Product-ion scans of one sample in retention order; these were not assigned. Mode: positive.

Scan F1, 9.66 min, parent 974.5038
Product m/z & Height \\
103.076 & 999 \\
147.101 & 238 \\
239.095 & 181 \\
299.061 & 112 \\
147.047 & 99 \\
89.060 & 95 \\
167.055 & 77 \\
91.058 & 61 \\
87.045 & 49 \\
95.016 & 48 \\
104.079 & 47 \\
133.086 & 47 \\
225.042 & 45 \\

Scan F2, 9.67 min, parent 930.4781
Product m/z & Height \\
103.076 & 999 \\
147.101 & 217 \\
239.095 & 148 \\
147.047 & 103 \\
299.061 & 100 \\
89.060 & 80 \\
167.055 & 71 \\
104.079 & 47 \\
91.058 & 46 \\
95.016 & 45 \\
87.045 & 42 \\
191.073 & 40 \\

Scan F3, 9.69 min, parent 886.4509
Product m/z & Height \\
103.076 & 999 \\
147.101 & 202 \\
239.095 & 139 \\
147.047 & 114 \\
299.061 & 103 \\
167.055 & 80 \\
89.060 & 61 \\
237.079 & 52 \\
104.079 & 51 \\
91.058 & 49 \\
225.043 & 48 \\
95.016 & 45 \\
191.073 & 42 \\

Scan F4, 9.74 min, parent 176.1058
Product m/z & Height \\
135.079 & 999 \\
176.106 & 594 \\
134.071 & 566 \\
82.053 & 330 \\
95.061 & 235 \\
94.053 & 185 \\
136.086 & 117 \\
108.069 & 104 \\
161.082 & 82 \\
93.045 & 82 \\
136.074 & 68 \\
120.056 & 66 \\
153.090 & 65 \\
122.071 & 63 \\
137.082 & 48 \\
149.082 & 44 \\
83.061 & 43 \\
110.072 & 40 \\

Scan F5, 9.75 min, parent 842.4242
Product m/z & Height \\
103.076 & 999 \\
147.101 & 256 \\
239.095 & 138 \\
299.061 & 106 \\
147.047 & 92 \\
237.079 & 70 \\
167.055 & 66 \\
104.079 & 49 \\
91.058 & 47 \\
191.073 & 45 \\
89.060 & 44 \\
225.043 & 42 \\

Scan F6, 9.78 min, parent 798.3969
Product m/z & Height \\
103.076 & 999 \\
147.101 & 229 \\
239.095 & 109 \\
299.061 & 98 \\
237.079 & 74 \\
167.055 & 51 \\
104.079 & 49 \\
207.086 & 43 \\
89.060 & 43 \\
225.043 & 42 \\
91.058 & 41 \\

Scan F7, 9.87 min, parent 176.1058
Product m/z & Height \\
135.079 & 999 \\
176.106 & 665 \\
134.071 & 507 \\
82.053 & 351 \\
95.061 & 223 \\
94.053 & 158 \\
136.086 & 114 \\
108.068 & 88 \\
161.082 & 79 \\
93.045 & 74 \\
153.089 & 74 \\
120.056 & 62 \\
122.071 & 61 \\
136.074 & 46 \\
149.082 & 45 \\
137.082 & 44 \\
83.061 & 42 \\

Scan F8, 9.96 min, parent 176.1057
Product m/z & Height \\
135.079 & 999 \\
176.106 & 572 \\
134.071 & 550 \\
82.053 & 310 \\
95.061 & 217 \\
94.053 & 169 \\
136.086 & 110 \\
108.068 & 97 \\
161.082 & 88 \\
93.045 & 86 \\
120.056 & 70 \\
153.089 & 67 \\
136.074 & 52 \\
122.071 & 51 \\
83.061 & 46 \\
149.082 & 41 \\

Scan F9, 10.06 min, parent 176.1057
Product m/z & Height \\
135.079 & 999 \\
176.106 & 590 \\
134.071 & 574 \\
82.053 & 348 \\
95.061 & 227 \\
94.053 & 181 \\
136.086 & 119 \\
108.068 & 99 \\
93.045 & 89 \\
161.082 & 81 \\
120.056 & 75 \\
153.089 & 62 \\
136.074 & 57 \\
122.071 & 54 \\
149.082 & 47 \\
110.071 & 44 \\
83.061 & 44 \\

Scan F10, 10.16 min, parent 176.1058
Product m/z & Height \\
135.079 & 999 \\
176.106 & 586 \\
134.071 & 551 \\
82.053 & 317 \\
95.061 & 214 \\
94.053 & 176 \\
136.086 & 117 \\
108.068 & 96 \\
161.082 & 80 \\
93.045 & 78 \\
153.089 & 62 \\
120.056 & 62 \\
136.074 & 54 \\
122.071 & 52 \\
83.061 & 43 \\
149.082 & 42 \\

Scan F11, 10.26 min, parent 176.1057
Product m/z & Height \\
135.079 & 999 \\
134.071 & 585 \\
176.106 & 575 \\
82.053 & 306 \\
95.061 & 212 \\
94.053 & 186 \\
136.086 & 135 \\
108.068 & 93 \\
93.045 & 84 \\
161.082 & 83 \\
136.074 & 71 \\
153.089 & 67 \\
122.071 & 62 \\
120.056 & 60 \\
149.082 & 54 \\
137.082 & 52 \\
110.072 & 44 \\
83.061 & 43 \\

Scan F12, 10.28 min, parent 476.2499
Product m/z & Height \\
200.237 & 999 \\
155.070 & 854 \\
433.206 & 549 \\
201.243 & 194 \\
173.083 & 160 \\
217.110 & 142 \\
434.218 & 133 \\
111.046 & 110 \\
389.187 & 61 \\
156.076 & 44 \\

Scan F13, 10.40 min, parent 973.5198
Product m/z & Height \\
103.076 & 999 \\
147.101 & 185 \\
89.060 & 101 \\
95.016 & 61 \\
225.042 & 55 \\
147.047 & 52 \\
133.086 & 45 \\
104.080 & 45 \\
87.045 & 41 \\

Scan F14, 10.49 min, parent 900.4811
Product m/z & Height \\
103.076 & 999 \\
147.101 & 193 \\
89.060 & 118 \\
147.047 & 70 \\
95.016 & 69 \\
133.086 & 61 \\
104.079 & 50 \\
299.061 & 48 \\
225.042 & 43 \\
91.058 & 43 \\

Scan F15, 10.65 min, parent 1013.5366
Product m/z & Height \\
103.076 & 999 \\
147.101 & 185 \\
89.060 & 110 \\
147.049 & 71 \\
95.016 & 71 \\
225.043 & 54 \\
133.086 & 52 \\
104.080 & 47 \\
91.058 & 45 \\
299.066 & 44 \\
87.045 & 43 \\

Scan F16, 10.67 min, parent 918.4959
Product m/z & Height \\
103.076 & 999 \\
147.101 & 203 \\
89.060 & 120 \\
95.017 & 75 \\
133.086 & 71 \\
147.047 & 67 \\
104.080 & 55 \\
225.043 & 55 \\
167.058 & 42 \\
87.045 & 41 \\
299.066 & 40 \\

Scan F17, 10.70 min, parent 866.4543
Product m/z & Height \\
103.076 & 999 \\
147.101 & 178 \\
89.060 & 124 \\
147.047 & 95 \\
95.016 & 94 \\
225.043 & 86 \\
91.058 & 65 \\
299.061 & 61 \\
133.086 & 58 \\
104.080 & 58 \\
87.044 & 44 \\

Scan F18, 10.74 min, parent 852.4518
Product m/z & Height \\
103.076 & 999 \\
147.101 & 184 \\
89.060 & 107 \\
95.016 & 79 \\
147.047 & 77 \\
225.043 & 63 \\
133.086 & 58 \\
91.058 & 48 \\
309.279 & 47 \\
104.079 & 44 \\
299.061 & 43 \\
87.045 & 42 \\

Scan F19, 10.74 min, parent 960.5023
Product m/z & Height \\
103.076 & 999 \\
147.103 & 177 \\
89.061 & 100 \\
95.017 & 84 \\
225.046 & 63 \\
133.088 & 55 \\
104.080 & 48 \\
147.049 & 42 \\

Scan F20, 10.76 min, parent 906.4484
Product m/z & Height \\
103.076 & 999 \\
147.101 & 165 \\
89.060 & 120 \\
95.017 & 66 \\
906.441 & 62 \\
147.049 & 61 \\
133.088 & 49 \\
91.059 & 48 \\
299.066 & 41 \\

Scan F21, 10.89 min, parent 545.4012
Product m/z & Height \\
200.237 & 999 \\
270.315 & 313 \\
201.240 & 164 \\
271.318 & 72 \\

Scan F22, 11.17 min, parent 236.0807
Product m/z & Height \\
213.923 & 999 \\
236.080 & 566 \\
155.072 & 474 \\
201.926 & 244 \\
169.933 & 236 \\
163.028 & 211 \\
214.086 & 198 \\
203.941 & 159 \\
183.915 & 151 \\
231.937 & 149 \\
173.083 & 116 \\
111.046 & 113 \\
84.960 & 101 \\
172.977 & 93 \\
193.100 & 91 \\
219.937 & 88 \\
181.040 & 84 \\
155.976 & 74 \\
214.927 & 72 \\
113.965 & 72 \\
181.065 & 70 \\
131.976 & 62 \\
119.003 & 60 \\
172.059 & 60 \\
156.075 & 59 \\
229.077 & 54 \\
83.050 & 52 \\
217.110 & 47 \\

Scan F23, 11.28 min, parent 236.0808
Product m/z & Height \\
213.922 & 999 \\
236.080 & 311 \\
155.072 & 262 \\
169.933 & 261 \\
201.922 & 222 \\
183.912 & 183 \\
203.938 & 155 \\
231.937 & 150 \\
173.083 & 114 \\
163.030 & 112 \\
111.044 & 82 \\
219.936 & 82 \\
113.965 & 62 \\
214.089 & 58 \\
155.977 & 56 \\
214.926 & 56 \\
84.961 & 54 \\
185.930 & 54 \\
193.100 & 52 \\
131.976 & 50 \\
217.111 & 48 \\
213.893 & 48 \\
129.056 & 43 \\
101.061 & 43 \\
226.896 & 42 \\

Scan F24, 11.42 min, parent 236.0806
Product m/z & Height \\
213.922 & 999 \\
169.933 & 243 \\
203.938 & 188 \\
231.933 & 185 \\
155.070 & 178 \\
183.915 & 171 \\
236.080 & 169 \\
201.926 & 169 \\
219.933 & 93 \\
214.927 & 89 \\
173.081 & 83 \\
163.030 & 80 \\
111.046 & 64 \\
193.100 & 49 \\
214.088 & 47 \\
185.931 & 40 \\

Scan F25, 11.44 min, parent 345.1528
Product m/z & Height \\
345.151 & 999 \\
155.070 & 357 \\
173.083 & 264 \\
322.864 & 135 \\
111.045 & 80 \\
217.110 & 65 \\
84.961 & 45 \\
130.992 & 37 \\
97.905 & 36 \\
80.005 & 33 \\

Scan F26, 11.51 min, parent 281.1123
Product m/z & Height \\
219.076 & 999 \\
237.087 & 447 \\
231.899 & 432 \\
89.060 & 385 \\
107.072 & 369 \\
253.880 & 303 \\
193.097 & 299 \\
236.882 & 280 \\
208.883 & 260 \\
259.899 & 207 \\
226.897 & 199 \\
175.053 & 184 \\
220.083 & 172 \\
241.887 & 156 \\
215.904 & 133 \\
254.889 & 65 \\
238.093 & 62 \\
147.057 & 59 \\
113.965 & 59 \\
257.879 & 56 \\
84.961 & 48 \\
197.893 & 47 \\
194.103 & 44 \\
264.873 & 40 \\

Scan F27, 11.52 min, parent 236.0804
Product m/z & Height \\
213.922 & 999 \\
169.933 & 275 \\
236.080 & 238 \\
201.923 & 234 \\
203.938 & 224 \\
183.912 & 220 \\
155.072 & 192 \\
231.933 & 162 \\
214.923 & 92 \\
219.937 & 87 \\
163.030 & 73 \\
185.928 & 69 \\
173.083 & 65 \\
214.086 & 56 \\
111.046 & 42 \\

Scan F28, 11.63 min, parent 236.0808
Product m/z & Height \\
213.922 & 999 \\
169.933 & 225 \\
201.922 & 206 \\
155.070 & 205 \\
236.080 & 190 \\
203.938 & 183 \\
183.912 & 180 \\
231.933 & 165 \\
219.933 & 77 \\
163.027 & 68 \\
214.927 & 67 \\
111.044 & 51 \\
214.089 & 47 \\
185.930 & 46 \\
173.083 & 46 \\

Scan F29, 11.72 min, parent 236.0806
Product m/z & Height \\
213.922 & 999 \\
236.080 & 263 \\
169.933 & 232 \\
201.923 & 214 \\
203.938 & 197 \\
155.070 & 188 \\
183.912 & 174 \\
231.933 & 167 \\
219.937 & 97 \\
214.923 & 87 \\
163.030 & 75 \\
214.089 & 67 \\
111.044 & 61 \\
173.081 & 61 \\
217.110 & 44 \\
185.931 & 44 \\

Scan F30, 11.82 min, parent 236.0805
Product m/z & Height \\
213.922 & 999 \\
236.080 & 275 \\
201.923 & 239 \\
169.933 & 220 \\
155.070 & 209 \\
203.938 & 204 \\
183.912 & 187 \\
231.933 & 151 \\
163.028 & 98 \\
173.083 & 93 \\
214.926 & 77 \\
219.934 & 74 \\
214.085 & 67 \\
185.930 & 54 \\
111.046 & 54 \\
217.111 & 52 \\

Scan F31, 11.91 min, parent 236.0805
Product m/z & Height \\
213.922 & 999 \\
236.080 & 283 \\
155.070 & 271 \\
169.933 & 215 \\
183.915 & 194 \\
203.938 & 177 \\
231.933 & 172 \\
201.923 & 161 \\
173.081 & 120 \\
163.030 & 107 \\
214.927 & 94 \\
111.044 & 91 \\
219.936 & 83 \\
214.085 & 68 \\
185.930 & 60 \\
217.110 & 51 \\
84.961 & 48 \\

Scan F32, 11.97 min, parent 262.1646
Product m/z & Height \\
155.070 & 999 \\
173.083 & 362 \\
156.076 & 314 \\
111.046 & 310 \\
253.884 & 271 \\
149.025 & 157 \\
84.961 & 154 \\
215.903 & 102 \\
113.965 & 100 \\
101.061 & 79 \\
226.897 & 74 \\
129.056 & 68 \\
191.134 & 66 \\
245.108 & 63 \\

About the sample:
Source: Homo sapiens
Acquired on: Q Exactive
Study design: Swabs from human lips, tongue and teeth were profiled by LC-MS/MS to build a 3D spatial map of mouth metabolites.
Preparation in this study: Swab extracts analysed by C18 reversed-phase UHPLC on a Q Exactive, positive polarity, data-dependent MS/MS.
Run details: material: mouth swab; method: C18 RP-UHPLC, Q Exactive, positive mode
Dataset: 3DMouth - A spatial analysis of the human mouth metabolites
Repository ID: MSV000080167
